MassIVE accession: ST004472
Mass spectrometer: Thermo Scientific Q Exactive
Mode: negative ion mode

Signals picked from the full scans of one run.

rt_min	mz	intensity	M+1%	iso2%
4.33	71.013	6.4e4	-	-
4.33	125.035	6.3e4	-	-
4.33	100.040	5.6e4	-	-
4.33	186.067	5.4e4	-	-
4.33	187.097	5.4e4	-	-
4.33	88.004	4.9e4	-	-
4.33	99.045	4.9e4	-	-
4.33	113.036	4.7e4	-	-
4.33	330.110	4.7e4	-	-
4.33	139.015	4.6e4	-	-
4.33	183.102	4.6e4	-	-
4.33	185.082	4.3e4	-	-
4.35	156.030	3.7e5	-	-
4.35	766.539	3.1e5	46	-
4.35	154.051	2.5e5	-	-
4.35	184.061	2.5e5	-	-
4.35	183.066	2.4e5	-	-
4.35	165.078	2.2e5	-	-
4.35	140.035	1.7e5	-	-
4.35	215.015	1.6e5	-	-
4.35	170.046	1.4e5	-	-
4.35	263.115	1.4e5	-	-
4.35	324.135	9.9e4	-	-
4.35	196.061	8.8e4	-	-
4.35	790.539	8.4e4	-	-
4.35	762.508	7.9e4	49	-
4.35	137.083	7.5e4	-	-
4.35	738.508	7.2e4	-	-
4.35	178.014	7.0e4	-	-
4.35	231.041	5.3e4	-	-
4.35	171.066	5.1e4	-	-
4.35	126.019	5.1e4	-	-
4.35	236.997	5.0e4	-	-
4.35	139.076	4.4e4	-	-
4.35	134.025	4.0e4	-	-
4.37	116.934	2.3e5	-	-
4.37	336.898	9.7e4	-	-
4.37	261.034	8.3e4	-	-
4.37	146.908	5.1e4	-	-
4.37	297.134	4.9e4	-	-
4.42	194.906	1.1e5	-	-
4.45	114.936	4.4e5	-	-
4.45	258.921	1.3e5	-	-
4.45	96.009	7.6e4	-	-
4.45	158.126	6.2e4	-	-
4.45	173.957	6.1e4	-	-
4.45	232.924	4.8e4	-	-
4.45	194.940	4.4e4	-	-
4.45	333.109	4.1e4	-	-
4.47	868.606	1.3e5	48	-
4.47	870.586	1.3e5	68	-
4.47	197.093	4.0e4	-	-
4.52	168.056	8.2e4	-	-
4.54	840.575	9.3e4	42	-
4.54	842.555	8.4e4	47	-
4.54	72.009	8.3e4	-	-
4.54	172.061	6.9e4	-	-
4.54	212.068	6.3e4	-	-
4.54	251.097	3.9e4	-	-
4.57	86.025	2.7e5	5	-
4.57	187.051	2.0e5	-	-
4.57	295.087	8.1e4	-	-
4.57	263.052	6.9e4	-	-
4.57	130.931	5.0e4	-	-
4.57	77.969	4.7e4	-	-
4.57	236.033	4.4e4	-	-
4.57	93.009	4.0e4	-	-
4.59	181.062	4.0e5	9	-
4.59	95.980	3.3e5	-	-
4.59	96.977	2.2e5	-	-
4.59	406.427	1.5e5	25	-
4.59	120.016	1.2e5	-	-
4.59	405.910	9.1e4	-	-
4.59	464.125	6.5e4	-	-
4.59	835.323	5.0e4	49	-
4.59	846.586	4.8e4	61	-
4.59	229.009	4.7e4	-	-
4.62	219.175	2.0e5	16	-
4.62	405.904	1.3e5	25	-
4.62	488.170	1.3e5	22	-
4.62	166.983	1.1e5	-	-
4.62	78.986	1.1e5	-	-
4.62	200.056	8.4e4	-	-
4.62	137.024	6.6e4	-	-
4.62	816.575	6.2e4	42	-
4.62	378.130	5.6e4	-	-
4.62	96.985	5.5e4	-	-
4.62	818.555	5.3e4	50	-
4.62	117.056	5.2e4	-	-
4.62	136.991	5.1e4	-	-
4.64	366.161	1.7e5	24	-
4.64	95.010	1.1e5	-	-
4.64	300.968	6.7e4	19	-
4.64	222.991	6.6e4	-	-
4.64	80.965	5.6e4	-	-
4.66	146.082	6.5e4	-	-
4.66	188.905	5.0e4	-	-
4.66	137.027	4.7e4	-	-
4.69	154.947	3.4e5	-	-
4.71	196.994	2.2e5	-	-
4.71	94.951	9.3e4	-	-
4.71	278.000	6.1e4	-	-
4.71	100.985	5.6e4	-	-
4.71	174.954	4.6e4	-	-
4.79	99.006	1.3e5	-	-
4.79	232.979	4.9e4	-	-
4.81	135.031	5.7e4	-	-
4.83	235.953	2.4e5	-	-
4.83	276.931	1.0e5	-	-
4.83	134.973	4.6e4	-	-
4.86	221.104	9.5e4	-	-
4.86	159.009	5.7e4	-	-
4.86	176.983	4.5e4	-	-
4.91	124.051	1.7e5	-	-
4.93	209.045	2.1e5	-	-
4.96	156.001	8.6e4	-	-
4.96	95.010	7.3e4	-	-
5.03	147.066	1.1e5	-	-
5.03	205.062	1.0e5	-	-
5.03	168.066	5.4e4	-	-
5.03	115.004	4.6e4	-	-
5.06	157.997	7.0e4	-	-
5.06	156.991	3.9e4	-	-
5.08	109.041	3.0e5	6	-
5.08	146.966	1.2e5	-	-
5.08	147.032	5.0e4	-	-
5.08	74.962	4.7e4	-	-
5.11	155.027	2.5e5	-	-
5.11	119.947	1.4e5	-	-
5.11	286.912	6.1e4	-	-
5.11	158.126	5.9e4	-	-
5.11	121.944	4.3e4	-	-
5.13	136.040	1.7e5	8	-
5.13	105.038	1.1e5	-	-
5.13	149.044	5.0e4	-	-
5.13	207.089	4.9e4	-	-
5.15	210.931	2.5e5	-	-
5.15	312.908	1.3e5	21	37
5.15	209.934	6.2e4	-	-
5.18	252.979	5.7e4	-	-
5.20	250.981	1.6e5	-	-
5.20	327.077	9.3e4	-	-
5.20	234.048	5.5e4	-	-
5.20	190.037	5.4e4	-	-
5.23	166.051	1.2e5	-	-
5.25	110.025	6.9e4	-	-
5.25	152.884	4.7e4	-	-
5.28	223.029	1.4e5	-	-
5.28	225.026	1.3e5	-	-
5.28	169.833	6.0e4	-	-
5.30	371.101	3.0e5	17	29
5.30	329.153	2.7e5	15	30
5.30	206.082	8.2e4	-	-
5.30	167.836	7.9e4	-	-
5.30	242.176	4.6e4	-	-
5.30	227.023	4.6e4	-	-
5.33	335.125	3.8e5	16	-
5.33	128.999	3.1e5	-	-
5.33	96.970	2.8e5	-	-
5.33	305.114	9.4e4	19	-
5.35	173.004	2.5e5	-	-
5.35	276.978	2.2e5	14	36
5.35	130.996	2.0e5	-	-
5.35	136.892	1.6e5	-	-
5.35	184.061	1.3e5	-	-
5.35	98.967	1.1e5	-	-
5.35	97.965	5.6e4	-	-
5.35	266.078	4.3e4	-	-
5.35	221.053	4.1e4	-	-
5.38	171.056	2.9e5	-	-
5.38	283.084	9.1e4	13	-
5.38	337.071	6.3e4	-	-
5.38	135.895	5.8e4	-	-
5.38	275.981	4.9e4	-	-
5.40	330.919	2.9e5	22	39
5.40	329.923	7.5e4	-	-
5.40	110.899	4.7e4	-	-
5.43	144.035	2.3e5	-	-
5.43	116.004	1.8e5	-	-
5.43	146.032	1.4e5	-	-
5.43	335.090	4.8e4	-	-
5.43	174.964	4.5e4	-	-
5.43	160.030	4.0e4	-	-
5.48	118.001	1.2e5	-	-
5.48	111.020	5.1e4	-	-
5.53	203.034	6.4e4	-	-
5.58	171.004	9.2e4	-	-
5.75	170.051	1.2e5	-	-
5.75	169.007	8.8e4	-	-
5.75	226.004	5.8e4	-	-
5.75	157.998	4.4e4	-	-
5.78	224.007	1.3e5	-	-
5.78	172.048	8.9e4	-	-
5.80	257.068	8.4e4	-	-
5.88	278.054	6.9e4	-	-
5.88	252.039	5.4e4	-	-
5.90	250.042	4.3e4	-	-
5.93	222.010	9.7e4	-	-
6.00	223.054	7.1e4	-	-
6.05	158.126	4.4e4	-	-
